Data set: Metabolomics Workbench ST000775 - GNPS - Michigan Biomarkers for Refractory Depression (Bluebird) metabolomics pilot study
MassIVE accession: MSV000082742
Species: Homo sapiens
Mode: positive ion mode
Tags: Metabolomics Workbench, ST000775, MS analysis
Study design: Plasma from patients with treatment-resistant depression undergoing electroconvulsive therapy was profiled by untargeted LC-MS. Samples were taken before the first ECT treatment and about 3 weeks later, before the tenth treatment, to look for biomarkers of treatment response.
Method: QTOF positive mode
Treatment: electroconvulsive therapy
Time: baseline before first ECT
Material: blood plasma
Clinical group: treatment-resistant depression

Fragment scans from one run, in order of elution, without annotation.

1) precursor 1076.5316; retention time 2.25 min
433.155 11
588.317 100
1076.519 11

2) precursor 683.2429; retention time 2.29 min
116.967 4
195.036 47
232.982 4
324.909 9
427.012 71
445.022 11
623.352 5
683.248 100

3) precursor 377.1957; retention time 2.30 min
98.973 4
120.959 1
129.013 3
147.020 8
195.041 8
205.062 3
256.953 6
256.971 31
268.263 2
274.976 12
280.926 4
295.195 40
313.205 14
316.983 3
317.185 33
321.026 24
342.303 2
360.320 10
377.194 100

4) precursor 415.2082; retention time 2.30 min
295.194 100
313.207 17
355.216 24
415.210 15

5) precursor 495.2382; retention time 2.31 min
217.018 36
238.999 100
279.238 4
301.072 8
301.213 16
377.186 3
435.223 3
495.243 37

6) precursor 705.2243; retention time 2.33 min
184.080 9
217.014 17
217.029 2
448.964 5
448.991 17
449.017 7
455.124 31
487.274 7
511.197 55
511.225 6
511.326 5
585.289 11
645.369 2
664.389 4
705.231 100

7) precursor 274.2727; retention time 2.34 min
57.083 100
109.102 22
116.967 34
117.966 35
139.109 12
170.105 55
201.037 15
239.129 33
239.167 82
239.204 49
256.290 68
257.245 17

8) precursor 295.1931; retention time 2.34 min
56.968 1
114.956 1
116.968 6
134.976 1
193.922 1
195.034 13
196.041 3
201.046 1
237.084 12
295.194 100

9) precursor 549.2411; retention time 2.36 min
146.875 4
148.888 4
232.984 34
250.995 7
293.007 14
311.012 4
489.220 100
489.324 4
507.238 9

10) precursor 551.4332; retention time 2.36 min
59.064 4
184.074 6
294.999 5
295.194 100
313.206 22
490.215 4
491.222 11
491.339 4
551.432 87

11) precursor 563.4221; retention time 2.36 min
104.104 2
104.113 1
159.111 1
195.044 2
283.182 4
283.228 1
290.212 1
339.254 3
369.201 2
443.238 2
448.226 2
459.214 2
459.237 4
492.389 2
503.178 6
503.294 3
504.257 13
528.417 3
528.432 1
545.405 3
546.414 5
563.427 100

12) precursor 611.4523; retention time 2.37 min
279.229 8
293.012 4
295.195 98
313.205 19
313.235 3
355.228 12
404.359 4
431.109 5
490.224 6
491.226 16
524.359 6
524.394 4
540.444 5
551.255 4
551.434 100
558.441 4
558.460 9
569.445 4
576.468 18
576.491 6
594.480 19
611.460 15

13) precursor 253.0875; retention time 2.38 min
59.063 36
88.936 3
114.952 4
116.968 73
134.980 6
152.989 4
195.036 100
253.088 8

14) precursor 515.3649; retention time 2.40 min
59.059 8
195.038 15
217.017 12
247.167 9
247.183 9
265.172 6
265.186 11
273.188 19
321.161 4
321.232 25
429.188 7
455.080 7
455.217 10
498.434 10
515.368 100

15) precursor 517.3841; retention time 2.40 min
59.061 1
195.042 1
217.017 12
218.016 3
237.136 2
237.154 5
239.156 2
239.162 4
271.201 2
293.202 3
321.244 2
323.137 4
323.268 3
323.287 2
396.968 1
396.985 4
405.116 8
413.069 2
457.182 5
461.170 13
461.197 8
517.378 100

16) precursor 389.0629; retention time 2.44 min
116.968 29
134.979 4
195.036 100
371.054 24
389.065 8

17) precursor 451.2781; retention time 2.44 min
59.061 25
59.068 6
116.967 3
195.037 23
195.045 8
203.156 8
207.103 4
257.208 18
299.254 5
390.968 71
415.341 11
434.143 6
451.274 100

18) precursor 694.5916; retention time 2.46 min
100.113 12
184.074 6
217.019 21
218.021 6
411.041 12
411.060 5
412.057 16
500.369 3
500.454 3
525.374 6
571.453 3
579.534 100
579.579 5
634.439 17
634.459 8
636.415 4
636.436 6
694.598 95

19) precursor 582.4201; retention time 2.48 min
104.108 3
184.073 13
506.358 8
524.369 100
582.420 10

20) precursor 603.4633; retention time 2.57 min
321.210 100
339.221 13
603.465 67

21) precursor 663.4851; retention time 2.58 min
321.210 100
339.220 15
381.235 9
603.464 92

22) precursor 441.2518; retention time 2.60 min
321.211 100
339.220 11
381.235 17

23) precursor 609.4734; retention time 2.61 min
327.227 100
415.209 27
551.377 7
574.449 8
609.468 15

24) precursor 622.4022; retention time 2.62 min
165.090 1
184.074 32
232.985 2
354.191 2
504.248 1
562.180 2
562.214 4
562.291 1
562.332 5
562.370 2
587.457 2
617.491 1
622.405 100

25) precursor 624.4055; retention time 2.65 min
59.062 24
109.100 2
184.069 7
185.081 5
259.028 2
293.001 6
430.219 3
503.237 4
503.291 2
504.190 5
504.254 8
504.321 4
520.193 10
525.420 4
543.467 9
562.321 13
564.153 2
564.273 5
589.482 5
607.412 4
607.452 8
624.415 100

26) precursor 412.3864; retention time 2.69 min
59.063 60
83.089 3
100.112 19
146.871 4
148.889 6
149.022 9
150.033 5
168.044 2
217.018 57
218.021 54
218.049 3
232.982 31
250.993 24
293.004 27
327.216 4
352.040 25
353.202 2
395.249 10
412.384 100

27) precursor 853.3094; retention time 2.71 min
217.018 29
659.285 55
853.309 100

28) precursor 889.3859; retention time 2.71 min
59.063 7
195.036 26
253.089 100
695.357 26
889.381 23

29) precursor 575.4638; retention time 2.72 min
125.096 4
135.117 3
195.036 6
232.975 8
232.989 6
275.196 3
291.226 6
389.335 5
389.358 8
403.337 13
447.382 8
461.353 14
479.198 10
515.228 42
515.253 34
515.346 14
521.415 2
539.454 17
543.407 15
557.416 4
557.449 43
575.462 100

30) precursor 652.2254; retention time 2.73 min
184.075 100
321.214 38
339.224 16
581.239 51
581.250 21

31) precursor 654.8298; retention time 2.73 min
337.023 7
393.086 7
469.115 4
525.179 20
526.181 8
581.240 63
582.244 31
637.303 100
638.307 79

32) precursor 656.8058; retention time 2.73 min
337.025 3
525.178 6
526.180 6
527.183 9
581.240 21
582.241 14
583.243 42
584.248 8
637.303 56
638.301 8
639.309 100
640.309 26
654.332 7
656.805 9

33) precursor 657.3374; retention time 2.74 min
527.181 4
528.189 6
581.241 8
582.245 5
583.247 13
584.251 33
637.303 19
638.306 16
639.307 6
640.312 100
657.331 24

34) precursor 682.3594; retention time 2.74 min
337.026 1
525.181 2
581.237 10
637.304 21
682.361 100

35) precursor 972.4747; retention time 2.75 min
581.240 17
637.304 100
654.329 23
972.483 14

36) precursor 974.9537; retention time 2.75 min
525.177 3
581.242 18
582.256 4
637.303 100
638.304 9
639.310 8
654.334 17
659.283 86
966.456 3
974.955 42

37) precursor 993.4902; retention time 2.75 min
357.167 4
525.194 16
581.236 6
581.257 5
582.248 19
637.298 100
638.263 4
638.307 40
639.313 4
654.312 11
654.333 26
655.333 14
659.294 17
695.352 65
696.355 30
696.389 18
724.364 8

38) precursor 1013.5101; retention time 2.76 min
376.318 5
525.168 7
581.234 21
637.276 29
637.308 89
637.331 55
638.286 4
654.308 8
654.326 8
654.352 12
659.276 24
695.339 10
695.369 5
736.385 28
736.414 100
737.016 6
737.416 7
893.278 19
953.280 11
974.888 7
974.922 25
1013.524 62

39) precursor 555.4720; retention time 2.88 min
59.063 24
207.029 3
208.033 3
223.061 7
224.063 5
267.005 4
267.996 2
281.048 7
282.054 6
297.087 3
355.067 8
356.069 18
371.100 10
372.101 22
446.115 2
495.324 2
497.279 2
497.404 2
520.131 4
538.152 2
538.425 2
555.469 100

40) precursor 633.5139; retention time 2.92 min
59.063 34
195.031 4
337.251 2
353.199 4
355.203 4
433.143 1
453.183 2
513.304 5
537.187 2
548.354 1
570.444 2
571.186 3
598.451 2
613.404 2
616.172 5
616.397 2
631.298 2
631.357 2
633.516 100

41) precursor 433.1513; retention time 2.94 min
147.114 6
195.035 31
205.017 4
239.011 5
312.301 3
314.994 8
321.032 45
321.055 18
345.056 6
377.091 100
415.351 4
416.231 4
416.263 9
416.390 4
433.152 85

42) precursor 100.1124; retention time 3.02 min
53.043 4
55.058 100
83.087 73
100.115 60

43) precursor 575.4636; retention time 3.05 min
195.040 4
223.047 4
271.203 5
279.115 12
321.028 11
335.174 14
377.080 9
377.096 9
433.153 100
459.387 6
515.230 8
521.421 7
521.441 6
539.440 5
557.440 12
557.472 9
575.460 92

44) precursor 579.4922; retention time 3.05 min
59.064 2
59.068 2
171.091 2
195.041 5
263.231 2
265.215 3
281.241 2
385.284 1
385.374 2
385.390 3
391.385 2
433.423 1
512.194 6
525.445 5
535.278 2
543.481 11
543.504 2
544.256 3
561.479 3
561.493 10
561.537 3
579.486 100

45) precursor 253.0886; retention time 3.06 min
59.063 30
114.953 4
116.968 75
134.978 6
195.036 100
253.088 9

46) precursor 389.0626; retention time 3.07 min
116.968 32
134.978 4
195.036 100
371.055 17
389.057 4

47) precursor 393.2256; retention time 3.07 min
149.026 15
293.205 7
302.179 9
376.263 100

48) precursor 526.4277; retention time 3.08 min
89.062 6
133.087 16
184.075 4
185.076 3
327.198 64
509.396 10
526.426 100

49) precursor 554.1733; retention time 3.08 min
207.036 11
223.062 33
225.047 6
267.000 18
281.049 28
285.007 3
299.063 3
299.074 3
341.014 3
355.070 72
371.098 100
429.093 4
519.116 8
519.142 3
537.141 4
537.160 3
554.172 34

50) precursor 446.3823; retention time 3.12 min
59.063 67
60.064 19
83.088 4
88.076 3
123.123 2
135.078 4
165.090 5
263.259 3
281.247 19
297.000 5
317.264 9
405.325 6
411.270 8
411.318 8
428.375 17
429.304 6
429.340 6
429.360 6
446.379 100

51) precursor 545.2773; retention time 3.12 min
165.029 5
183.041 18
229.002 36
379.106 11
435.171 100
545.275 27

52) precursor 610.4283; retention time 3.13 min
141.018 4
151.076 34
175.075 6
355.079 6
416.212 3
417.376 89
441.375 5
482.375 14
557.385 29
575.470 6
593.396 4
593.432 4
593.483 7
610.426 100

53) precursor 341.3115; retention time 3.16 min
59.063 100
144.051 9
152.060 7
171.078 9
178.855 10
214.976 5
229.033 12
280.899 9
323.217 13

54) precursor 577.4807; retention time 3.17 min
97.106 4
195.037 35
195.059 4
389.372 17
391.359 25
405.381 4
415.356 13
435.348 53
517.256 14
517.349 38
541.450 42
559.461 100
559.486 49

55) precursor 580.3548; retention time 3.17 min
116.969 10
195.036 100
199.163 4
545.453 5
562.493 21
563.471 5
580.354 13

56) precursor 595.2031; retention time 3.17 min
59.063 39
175.145 5
197.128 20
220.213 3
235.205 13
391.355 16
401.192 50
405.374 21
406.382 25
436.341 13
478.393 14
524.461 14
535.369 10
551.092 19
559.478 7
560.474 95
560.494 56
577.467 35
578.482 100
578.508 10
585.483 10

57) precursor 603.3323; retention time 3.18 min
59.064 20
91.052 19
435.166 11
454.991 4
543.381 13
545.135 38
603.334 100

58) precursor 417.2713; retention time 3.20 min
59.062 3
296.985 1
297.008 2
381.294 12
400.260 4
400.311 4
400.342 6
417.269 100

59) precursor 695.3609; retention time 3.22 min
59.064 8
184.070 2
195.039 2
217.017 19
351.307 27
367.285 2
407.249 2
411.043 30
501.388 2
575.281 1
579.528 4
580.523 8
580.542 13
635.433 3
635.451 2
635.505 1
678.468 1
695.358 100

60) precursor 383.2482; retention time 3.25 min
309.216 4
323.227 100
324.229 4
341.234 16
383.252 24

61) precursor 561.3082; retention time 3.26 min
217.016 100
367.280 10
501.272 3
561.310 31

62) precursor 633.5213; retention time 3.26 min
59.064 38
59.069 20
217.026 38
439.303 54
532.220 100
573.178 93
573.299 62
616.196 97
633.530 84

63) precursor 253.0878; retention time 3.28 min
59.063 40
88.937 3
116.968 66
134.979 6
195.037 100
253.090 11
